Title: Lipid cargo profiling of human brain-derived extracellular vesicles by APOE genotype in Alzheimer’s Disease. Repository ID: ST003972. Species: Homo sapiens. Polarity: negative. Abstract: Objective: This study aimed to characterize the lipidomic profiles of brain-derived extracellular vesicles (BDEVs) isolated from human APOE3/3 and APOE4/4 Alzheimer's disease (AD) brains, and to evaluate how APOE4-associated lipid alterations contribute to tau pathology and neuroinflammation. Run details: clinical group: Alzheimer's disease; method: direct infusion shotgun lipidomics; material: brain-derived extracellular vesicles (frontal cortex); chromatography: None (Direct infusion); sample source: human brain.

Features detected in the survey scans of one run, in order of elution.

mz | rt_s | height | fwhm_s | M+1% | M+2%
880.610 | 225 | 3.9e4 | 4 | - | -
780.517 | 225 | 3.8e4 | 5 | - | -
735.522 | 225 | 3.7e4 | 16 | - | -
676.384 | 225 | 3.6e4 | 6 | - | -
624.352 | 225 | 3.6e4 | 9 | - | -
976.932 | 225 | 3.6e4 | 4 | - | -
827.521 | 225 | 3.5e4 | 14 | - | -
728.480 | 225 | 3.5e4 | 5 | - | -
710.952 | 225 | 3.2e4 | 8 | - | -
965.561 | 225 | 3.2e4 | 4 | - | -
729.545 | 225 | 3.1e4 | 5 | - | -
968.832 | 225 | 3.0e4 | 14 | - | -
975.836 | 225 | 3.0e4 | 5 | - | -
931.638 | 225 | 3.4e4 | 9 | - | -
711.626 | 225 | 3.4e4 | 8 | - | -
702.966 | 226 | 2.7e4 | 14 | - | -
823.566 | 226 | 3.0e4 | 6 | - | -
876.652 | 227 | 4.5e4 | 6 | - | -
870.515 | 227 | 3.3e4 | 3 | - | -
762.508 | 227 | 3.3e4 | 4 | - | -
614.492 | 227 | 3.0e4 | 7 | - | -
876.589 | 227 | 2.7e4 | 10 | - | -
715.570 | 227 | 2.6e4 | 3 | - | -
860.595 | 227 | 2.4e4 | 5 | - | -
959.869 | 227 | 5.7e4 | 8 | - | -
632.492 | 227 | 2.8e4 | 9 | - | -
630.551 | 227 | 2.5e4 | 7 | - | -
677.492 | 227 | 2.5e4 | 7 | - | -
700.602 | 227 | 2.4e4 | 4 | - | -
790.538 | 229 | 7.0e4 | 5 | - | -
698.604 | 229 | 3.4e4 | 4 | - | -
866.659 | 229 | 3.2e4 | 6 | - | -
702.546 | 229 | 2.6e4 | 3 | - | -
854.520 | 229 | 2.5e4 | 5 | - | -
724.989 | 229 | 3.6e4 | 8 | - | -
710.952 | 229 | 2.6e4 | 7 | - | -
606.378 | 229 | 2.6e4 | 4 | - | -
682.394 | 229 | 2.2e4 | 4 | - | -
648.353 | 231 | 2.1e4 | 3 | - | -
728.496 | 232 | 4.9e4 | 11 | - | -
942.870 | 232 | 4.1e4 | 6 | - | -
812.582 | 232 | 3.7e4 | 8 | - | -
805.544 | 232 | 3.5e4 | 6 | - | -
916.521 | 232 | 3.5e4 | 5 | - | -
658.239 | 232 | 2.6e4 | 3 | - | -
881.520 | 232 | 2.6e4 | 4 | - | -
699.981 | 233 | 3.6e4 | 3 | - | -
777.566 | 233 | 2.6e4 | 4 | - | -
560.591 | 233 | 2.5e4 | 5 | - | -
821.536 | 234 | 6.1e4 | 2 | - | -
780.517 | 234 | 5.6e4 | 5 | - | -
638.368 | 234 | 4.9e4 | 6 | - | -
819.616 | 234 | 4.8e4 | 5 | - | -
729.545 | 234 | 4.6e4 | 4 | - | -
558.314 | 234 | 4.3e4 | 4 | - | -
815.528 | 234 | 4.3e4 | 5 | - | -
659.948 | 234 | 3.3e4 | 3 | - | -
614.492 | 234 | 3.2e4 | 8 | - | -
755.521 | 234 | 3.1e4 | 5 | - | -
854.502 | 235 | 5.0e4 | 7 | - | -
968.832 | 236 | 3.6e4 | 3 | - | -
975.837 | 236 | 2.3e4 | 6 | - | -
845.631 | 236 | 2.8e4 | 5 | - | -
742.941 | 237 | 4.5e4 | 7 | - | -
823.566 | 237 | 3.4e4 | 4 | - | -
654.949 | 237 | 6.0e4 | 9 | - | -
781.573 | 237 | 4.8e4 | 6 | - | -
623.529 | 237 | 3.5e4 | 4 | - | -
654.363 | 238 | 5.6e4 | 3 | - | -
779.520 | 238 | 3.3e4 | 4 | - | -
926.874 | 239 | 6.0e4 | 7 | - | -
